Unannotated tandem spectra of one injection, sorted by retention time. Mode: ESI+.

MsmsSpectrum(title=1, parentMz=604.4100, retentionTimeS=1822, peak_list=[(132.176, 156), (227.282, 999), (228.251, 361), (385.204, 55), (407.207, 49), (491.548, 250), (499.555, 47), (517.590, 54), (519.347, 63), (546.732, 40), (585.718, 67), (586.679, 256), (587.677, 74), (595.366, 52)])

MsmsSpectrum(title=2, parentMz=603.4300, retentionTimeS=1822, peak_list=[(228.289, 551), (341.249, 189), (362.826, 150), (385.079, 106), (406.978, 195), (491.494, 999), (540.753, 190), (545.710, 198), (546.774, 157), (547.531, 154), (585.210, 242), (585.860, 521), (586.674, 276), (595.221, 129)])

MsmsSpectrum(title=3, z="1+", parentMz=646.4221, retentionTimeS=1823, peak_list=[(156.145, 266), (174.164, 593), (473.392, 51), (486.522, 45), (533.595, 176), (534.627, 222), (541.598, 47), (586.689, 51), (588.672, 98), (590.488, 66), (610.560, 51), (627.692, 76), (628.598, 999), (629.602, 129)])

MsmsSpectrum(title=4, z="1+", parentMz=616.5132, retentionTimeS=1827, peak_list=[(293.312, 52), (462.503, 460), (478.503, 58), (503.572, 143), (504.544, 999), (505.611, 50), (530.625, 66), (544.629, 176), (557.633, 81), (571.637, 89), (586.700, 410), (598.688, 64), (599.604, 60), (601.619, 405)])

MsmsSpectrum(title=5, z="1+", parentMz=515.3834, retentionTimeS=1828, peak_list=[(349.434, 58), (389.386, 52), (430.309, 63), (441.542, 87), (455.372, 75), (456.394, 51), (457.418, 159), (458.431, 51), (459.414, 423), (460.083, 51), (470.679, 86), (496.685, 162), (497.587, 999), (498.557, 221)])

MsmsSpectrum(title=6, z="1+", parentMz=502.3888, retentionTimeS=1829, peak_list=[(331.362, 135), (371.659, 45), (403.781, 38), (425.507, 52), (441.653, 42), (442.715, 46), (446.474, 349), (455.701, 44), (457.523, 999), (466.651, 68), (468.865, 40), (474.545, 41), (485.538, 604), (494.076, 56)])

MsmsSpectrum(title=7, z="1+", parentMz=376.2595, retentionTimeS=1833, peak_list=[(220.212, 114), (221.259, 62), (250.288, 300), (293.293, 368), (302.351, 266), (316.376, 64), (320.386, 134), (340.134, 59), (358.424, 999), (360.418, 53)])

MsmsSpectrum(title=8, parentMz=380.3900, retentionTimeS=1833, peak_list=[(142.186, 405), (151.193, 334), (184.168, 999), (227.280, 351), (283.068, 576), (295.305, 313), (297.008, 660), (308.697, 392), (333.807, 224), (339.412, 866)])

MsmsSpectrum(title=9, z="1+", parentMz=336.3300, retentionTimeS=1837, peak_list=[(95.124, 166), (97.082, 797), (124.160, 258), (138.127, 238), (139.171, 261), (166.167, 621), (192.165, 999), (205.199, 102), (210.255, 310), (237.226, 115), (262.290, 471), (301.336, 141), (317.784, 195), (319.391, 821)])

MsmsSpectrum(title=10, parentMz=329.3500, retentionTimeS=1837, peak_list=[(97.101, 49), (98.984, 24), (111.116, 29), (156.174, 37), (195.036, 24), (203.143, 37), (212.237, 31), (217.159, 24), (273.113, 41), (283.318, 52), (299.313, 118), (300.327, 35), (301.329, 999), (311.314, 396)])

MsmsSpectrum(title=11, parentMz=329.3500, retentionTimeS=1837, peak_list=[(97.121, 62), (149.063, 71), (177.173, 49), (205.756, 55), (217.269, 513), (241.289, 102), (251.195, 95), (253.180, 240), (271.320, 118), (273.342, 999), (297.354, 54), (298.812, 54), (312.288, 454), (312.906, 61)])

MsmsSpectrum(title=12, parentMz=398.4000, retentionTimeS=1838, peak_list=[(99.080, 76), (127.112, 30), (144.101, 11), (183.174, 94), (267.268, 12), (300.325, 10), (338.378, 29), (354.373, 61), (355.376, 602), (356.380, 102), (365.352, 13), (368.352, 16), (380.388, 999), (398.395, 228)])

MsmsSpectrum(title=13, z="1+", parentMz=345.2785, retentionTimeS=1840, peak_list=[(149.139, 22), (173.171, 28), (201.167, 999), (201.773, 64), (203.227, 10), (219.216, 95), (327.367, 62)])

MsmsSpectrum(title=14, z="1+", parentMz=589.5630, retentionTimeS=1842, peak_list=[(306.353, 978), (311.342, 179), (391.423, 83), (501.667, 79), (502.608, 637), (515.663, 106), (529.616, 290), (531.562, 217), (533.526, 253), (544.625, 111), (553.827, 94), (571.613, 999), (572.660, 254), (574.421, 61)])

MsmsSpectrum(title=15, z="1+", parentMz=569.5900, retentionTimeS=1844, peak_list=[(100.112, 115), (135.080, 109), (137.096, 64), (192.900, 79), (229.734, 65), (259.891, 62), (284.295, 570), (285.299, 999), (286.301, 499), (331.780, 65), (376.251, 62), (397.308, 71), (517.901, 63), (540.402, 66)])

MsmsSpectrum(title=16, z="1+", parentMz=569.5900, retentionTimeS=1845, peak_list=[(286.349, 999), (286.986, 102), (505.654, 15), (506.667, 66), (509.591, 16), (511.714, 40), (513.312, 95), (514.143, 20), (524.771, 39), (525.761, 17), (537.560, 22), (551.437, 153), (552.661, 51), (561.069, 13)])

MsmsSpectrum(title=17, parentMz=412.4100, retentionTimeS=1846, peak_list=[(139.125, 566), (268.897, 871), (301.339, 759), (351.668, 999), (359.651, 774), (365.664, 685), (370.719, 988), (380.672, 599)])

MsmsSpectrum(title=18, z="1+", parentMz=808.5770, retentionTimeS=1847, peak_list=[(199.216, 593), (199.949, 58), (227.273, 999), (228.098, 41), (459.509, 37), (487.503, 47), (503.587, 16), (623.561, 25), (625.788, 30), (696.750, 22), (749.745, 160), (790.118, 16), (790.884, 88), (791.800, 529)])

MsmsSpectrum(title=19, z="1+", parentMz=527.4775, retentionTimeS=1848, peak_list=[(231.215, 44), (299.304, 41), (341.422, 148), (405.490, 54), (424.747, 37), (436.854, 43), (442.701, 37), (471.363, 495), (491.562, 65), (492.588, 39), (495.581, 98), (509.550, 999), (510.576, 198), (519.176, 564)])

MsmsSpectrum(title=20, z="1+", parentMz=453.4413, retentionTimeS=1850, peak_list=[(155.053, 96), (191.203, 255), (199.121, 79), (232.263, 82), (313.348, 168), (354.694, 136), (393.657, 410), (408.502, 250), (420.717, 105), (422.482, 88), (423.489, 152), (434.687, 373), (436.536, 999), (437.378, 89)])

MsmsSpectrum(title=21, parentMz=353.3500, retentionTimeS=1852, peak_list=[(97.126, 252), (109.091, 347), (111.105, 343), (123.130, 325), (125.156, 383), (209.235, 340), (233.202, 316), (241.288, 269), (251.298, 231), (297.348, 999), (304.379, 236), (307.379, 283), (322.682, 257), (336.371, 553)])

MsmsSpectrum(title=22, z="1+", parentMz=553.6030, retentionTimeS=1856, peak_list=[(465.651, 54), (468.497, 66), (477.695, 60), (490.668, 55), (493.573, 169), (495.582, 215), (497.260, 567), (498.167, 202), (507.619, 64), (508.654, 108), (510.020, 64), (521.651, 151), (535.544, 999), (536.586, 277)])

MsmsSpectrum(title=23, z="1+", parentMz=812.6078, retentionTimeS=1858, peak_list=[(184.145, 44), (199.180, 592), (208.016, 143), (227.247, 999), (271.244, 53), (359.310, 42), (605.721, 141), (627.761, 117), (700.783, 47), (714.765, 83), (725.712, 220), (753.755, 63), (794.696, 143), (795.821, 167)])

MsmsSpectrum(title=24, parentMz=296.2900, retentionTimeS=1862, peak_list=[(124.160, 185), (140.122, 468), (155.187, 183), (167.143, 999), (170.949, 147), (182.219, 155)])

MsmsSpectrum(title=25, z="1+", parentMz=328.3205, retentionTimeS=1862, peak_list=[(97.101, 81), (142.123, 126), (156.175, 375), (184.206, 46), (212.237, 354), (254.284, 87), (256.300, 141), (267.268, 78), (280.300, 120), (282.315, 145), (298.310, 920), (310.310, 253), (310.346, 85), (328.324, 999)])

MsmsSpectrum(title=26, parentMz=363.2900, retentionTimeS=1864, peak_list=[(149.145, 517), (149.905, 112), (195.222, 185), (237.227, 209), (247.184, 999), (261.289, 185), (265.305, 325), (307.321, 811)])

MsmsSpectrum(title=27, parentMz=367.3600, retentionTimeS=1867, peak_list=[(123.163, 434), (125.131, 197), (137.158, 198), (139.089, 170), (163.191, 100), (165.132, 312), (193.184, 180), (221.200, 92), (223.200, 139), (233.261, 235), (241.282, 290), (298.333, 130), (299.294, 999), (308.726, 96)])

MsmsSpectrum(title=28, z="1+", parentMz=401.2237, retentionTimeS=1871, peak_list=[(95.086, 6), (109.101, 8), (135.080, 6), (149.060, 7), (175.111, 6), (289.097, 14), (298.311, 6), (300.326, 24), (311.294, 11), (345.161, 244), (365.320, 7), (382.367, 15), (383.332, 29), (401.223, 999)])

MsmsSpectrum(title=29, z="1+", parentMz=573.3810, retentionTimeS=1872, peak_list=[(202.186, 345), (203.155, 174), (220.198, 90), (410.460, 105), (419.441, 199), (461.464, 999), (513.545, 101), (515.554, 150), (516.508, 140), (517.507, 351), (528.603, 89), (554.613, 273), (555.692, 723), (556.671, 144)])

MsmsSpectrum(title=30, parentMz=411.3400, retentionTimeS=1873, peak_list=[(155.120, 170), (156.204, 104), (225.235, 70), (267.272, 59), (287.298, 95), (299.251, 62), (327.365, 52), (341.420, 56), (354.383, 139), (355.360, 999), (356.337, 76), (369.427, 58), (379.448, 111), (392.475, 303)])

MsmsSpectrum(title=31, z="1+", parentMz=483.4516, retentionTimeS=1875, peak_list=[(213.244, 210), (371.348, 47), (399.492, 36), (423.504, 56), (425.524, 46), (427.323, 376), (428.289, 46), (437.496, 80), (449.661, 178), (450.670, 162), (464.684, 99), (466.654, 999), (467.505, 40), (475.077, 501)])

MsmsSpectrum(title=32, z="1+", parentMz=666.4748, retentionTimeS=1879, peak_list=[(138.115, 162), (210.250, 999), (210.957, 115), (551.711, 15), (581.622, 13), (603.754, 18), (606.759, 31), (608.620, 35), (609.775, 32), (610.634, 27), (631.565, 15), (648.022, 29), (648.748, 80), (649.675, 34)])

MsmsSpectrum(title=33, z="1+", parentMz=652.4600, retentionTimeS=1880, peak_list=[(153.191, 101), (195.206, 959), (540.611, 150), (547.519, 211), (565.633, 297), (589.776, 264), (592.755, 160), (594.622, 217), (595.708, 259), (596.544, 999), (607.763, 147), (633.911, 259), (634.766, 570), (635.620, 294)])

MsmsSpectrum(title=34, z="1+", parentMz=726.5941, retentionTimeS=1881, peak_list=[(184.073, 17), (270.315, 999), (345.161, 19), (401.223, 755), (457.286, 323)])

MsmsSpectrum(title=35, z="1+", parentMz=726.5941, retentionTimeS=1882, peak_list=[(271.057, 38), (401.394, 164), (457.448, 999), (458.081, 57), (627.731, 14), (628.861, 12), (666.611, 24), (667.780, 20), (708.787, 17)])

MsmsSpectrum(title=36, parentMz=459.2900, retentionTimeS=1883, peak_list=[(123.116, 23), (154.877, 28), (194.111, 25), (289.086, 31), (307.301, 26), (346.782, 21), (347.141, 119), (385.188, 47), (401.231, 23), (402.227, 314), (403.196, 396), (403.233, 999), (412.411, 27), (441.255, 275)])

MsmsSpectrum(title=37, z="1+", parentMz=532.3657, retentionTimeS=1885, peak_list=[(457.444, 828), (458.429, 88), (471.507, 315), (472.539, 117), (473.544, 163), (474.693, 146), (476.508, 217), (485.970, 89), (486.719, 100), (489.549, 235), (496.669, 134), (513.657, 392), (514.625, 999), (515.623, 360)])

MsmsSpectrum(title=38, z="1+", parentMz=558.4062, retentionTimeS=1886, peak_list=[(457.482, 398), (458.464, 511), (459.436, 365), (495.595, 163), (497.484, 982), (498.515, 81), (501.574, 242), (502.515, 192), (513.550, 93), (515.500, 795), (539.640, 349), (540.630, 999), (541.548, 524), (549.662, 74)])

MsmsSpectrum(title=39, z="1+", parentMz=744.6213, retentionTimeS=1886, peak_list=[(100.076, 99), (156.138, 198), (184.073, 460), (322.235, 999), (323.238, 145), (348.250, 140), (476.357, 237), (477.364, 943), (478.366, 73), (503.378, 62), (589.490, 356), (631.486, 96), (632.494, 468), (744.620, 784)])

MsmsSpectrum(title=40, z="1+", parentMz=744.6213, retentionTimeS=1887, peak_list=[(184.167, 30), (322.339, 133), (476.553, 235), (477.517, 570), (478.562, 49), (545.629, 40), (588.681, 67), (589.685, 278), (590.691, 41), (630.767, 37), (631.697, 530), (632.691, 999), (633.511, 31), (726.772, 48)])

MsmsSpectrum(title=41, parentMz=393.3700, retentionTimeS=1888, peak_list=[(123.116, 62), (149.152, 33), (151.159, 97), (169.176, 139), (179.227, 31), (203.217, 28), (253.307, 29), (267.332, 38), (282.328, 29), (291.360, 31), (337.412, 145), (351.436, 53), (376.440, 999), (377.385, 31)])

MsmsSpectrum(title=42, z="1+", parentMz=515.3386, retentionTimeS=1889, peak_list=[(93.971, 11), (213.828, 11), (224.958, 11), (313.385, 10), (338.121, 11), (347.139, 37), (385.191, 34), (403.202, 185), (441.255, 351), (459.265, 999), (497.317, 31)])

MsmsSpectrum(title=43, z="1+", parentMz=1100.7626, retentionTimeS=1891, peak_list=[(227.240, 999), (271.211, 52), (315.357, 26), (359.322, 110), (393.354, 23), (487.448, 52), (531.500, 45), (575.576, 24), (619.579, 25), (663.579, 24), (857.738, 74), (901.854, 35), (1082.749, 36), (1083.985, 372)])

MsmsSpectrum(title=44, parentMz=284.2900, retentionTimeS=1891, peak_list=[(102.139, 846), (125.090, 526), (143.969, 239), (149.196, 257), (170.218, 800), (178.003, 258), (186.157, 999), (194.988, 504), (196.094, 286), (202.021, 274), (247.823, 313), (252.317, 270), (256.765, 392)])

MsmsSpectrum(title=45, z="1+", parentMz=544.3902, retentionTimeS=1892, peak_list=[(140.143, 347), (142.167, 154), (223.117, 144), (275.851, 182), (401.221, 999), (430.333, 165), (457.283, 522), (484.002, 173), (488.308, 208), (540.462, 129)])

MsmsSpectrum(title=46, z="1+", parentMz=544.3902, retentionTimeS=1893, peak_list=[(378.719, 49), (437.077, 79), (457.441, 999), (458.356, 59), (481.663, 51), (487.788, 172), (488.513, 270), (501.679, 63), (508.807, 68), (509.599, 87), (512.746, 76), (525.705, 190), (526.624, 417), (527.533, 134)])

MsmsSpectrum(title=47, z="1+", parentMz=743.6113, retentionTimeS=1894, peak_list=[(322.388, 61), (476.538, 373), (477.541, 95), (501.552, 22), (502.570, 24), (544.642, 115), (545.615, 80), (588.704, 140), (589.719, 67), (630.722, 378), (631.686, 999), (632.352, 50), (656.788, 22), (657.751, 22)])

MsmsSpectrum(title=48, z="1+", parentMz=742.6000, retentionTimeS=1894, peak_list=[(98.096, 48), (184.073, 48), (286.310, 53), (322.235, 124), (390.298, 37), (460.363, 44), (476.357, 342), (477.365, 43), (501.366, 55), (544.420, 290), (588.482, 117), (630.480, 618), (656.544, 46), (742.605, 999)])

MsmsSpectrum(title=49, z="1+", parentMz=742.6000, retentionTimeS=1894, peak_list=[(322.323, 26), (460.510, 38), (476.502, 105), (477.487, 78), (501.514, 45), (526.592, 27), (543.613, 24), (544.574, 276), (572.680, 25), (588.661, 53), (589.686, 40), (630.642, 999), (631.460, 39), (656.734, 73)])

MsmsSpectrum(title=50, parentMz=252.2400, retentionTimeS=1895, peak_list=[(138.181, 999), (138.939, 85), (196.197, 12), (234.268, 94)])

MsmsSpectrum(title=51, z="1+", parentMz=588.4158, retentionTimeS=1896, peak_list=[(132.124, 256), (434.672, 85), (475.575, 77), (476.541, 263), (525.641, 67), (531.997, 63), (532.842, 116), (542.511, 89), (543.539, 245), (544.606, 66), (553.646, 68), (569.960, 195), (570.666, 999), (571.584, 228)])

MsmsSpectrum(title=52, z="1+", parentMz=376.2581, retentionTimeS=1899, peak_list=[(165.193, 56), (218.992, 47), (293.365, 300), (302.319, 164), (317.333, 52), (320.348, 236), (358.396, 999), (359.392, 137)])

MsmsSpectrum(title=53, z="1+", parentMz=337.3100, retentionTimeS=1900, peak_list=[(95.086, 361), (97.101, 296), (109.101, 420), (111.117, 232), (113.060, 212), (123.081, 85), (123.117, 441), (127.075, 92), (137.132, 275), (151.148, 247), (165.164, 151), (291.304, 89), (319.298, 154), (337.306, 999)])

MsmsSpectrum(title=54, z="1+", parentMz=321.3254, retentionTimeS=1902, peak_list=[(109.135, 749), (137.074, 405), (140.921, 270), (149.158, 151), (151.191, 135), (170.150, 271), (195.192, 629), (209.207, 757), (211.167, 188), (256.268, 150), (293.336, 193), (302.322, 435), (304.119, 999), (307.272, 139)])

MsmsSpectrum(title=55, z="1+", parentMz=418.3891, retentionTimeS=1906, peak_list=[(97.131, 63), (99.052, 34), (109.149, 24), (113.150, 277), (131.088, 999), (133.113, 44), (135.148, 23), (139.173, 25), (169.137, 28), (335.669, 36), (362.353, 457), (372.445, 35), (383.465, 28), (401.445, 137)])

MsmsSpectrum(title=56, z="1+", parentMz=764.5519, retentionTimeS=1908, peak_list=[(199.163, 649), (199.805, 52), (227.229, 999), (227.939, 28), (459.485, 40), (487.453, 41), (578.655, 22), (579.754, 112), (623.721, 78), (706.771, 21), (732.555, 21), (746.126, 43), (746.973, 250), (747.792, 776)])

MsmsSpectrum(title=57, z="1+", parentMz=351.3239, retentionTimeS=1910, peak_list=[(95.127, 391), (113.095, 260), (123.166, 999), (127.159, 281), (141.160, 382), (151.194, 994), (155.195, 510), (183.113, 384), (191.215, 246), (197.128, 269), (225.243, 425), (235.294, 333), (247.288, 196)])

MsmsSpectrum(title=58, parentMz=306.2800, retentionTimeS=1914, peak_list=[(127.042, 362), (138.064, 370), (164.165, 473), (165.153, 999), (165.941, 378), (167.081, 407), (178.110, 683), (190.086, 654), (203.200, 584), (243.136, 746), (253.891, 616), (259.249, 446), (261.041, 543), (289.228, 675)])

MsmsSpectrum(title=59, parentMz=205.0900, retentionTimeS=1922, peak_list=[(104.092, 35), (105.079, 12), (107.134, 72), (122.095, 20), (135.120, 999), (135.877, 19), (137.125, 20), (153.966, 10), (156.067, 21), (161.072, 88), (163.212, 728), (199.234, 35)])

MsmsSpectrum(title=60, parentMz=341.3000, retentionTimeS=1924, peak_list=[(99.133, 87), (103.111, 83), (111.140, 999), (125.112, 276), (137.159, 850), (139.176, 74), (153.143, 253), (155.186, 141), (165.201, 239), (170.202, 234), (179.220, 140), (207.262, 148), (243.300, 128), (265.321, 158)])

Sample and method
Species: Homo sapiens
MS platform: LTQ Orbitrap Velos
Study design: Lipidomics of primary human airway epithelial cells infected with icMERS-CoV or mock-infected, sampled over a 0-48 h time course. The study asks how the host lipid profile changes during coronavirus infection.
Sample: material: primary human airway epithelial cells; method: lipidomics LC-MS/MS positive mode, HSS T3 column, LTQ Orbitrap Velos; treatment: mock infection; time: 12 h
Title: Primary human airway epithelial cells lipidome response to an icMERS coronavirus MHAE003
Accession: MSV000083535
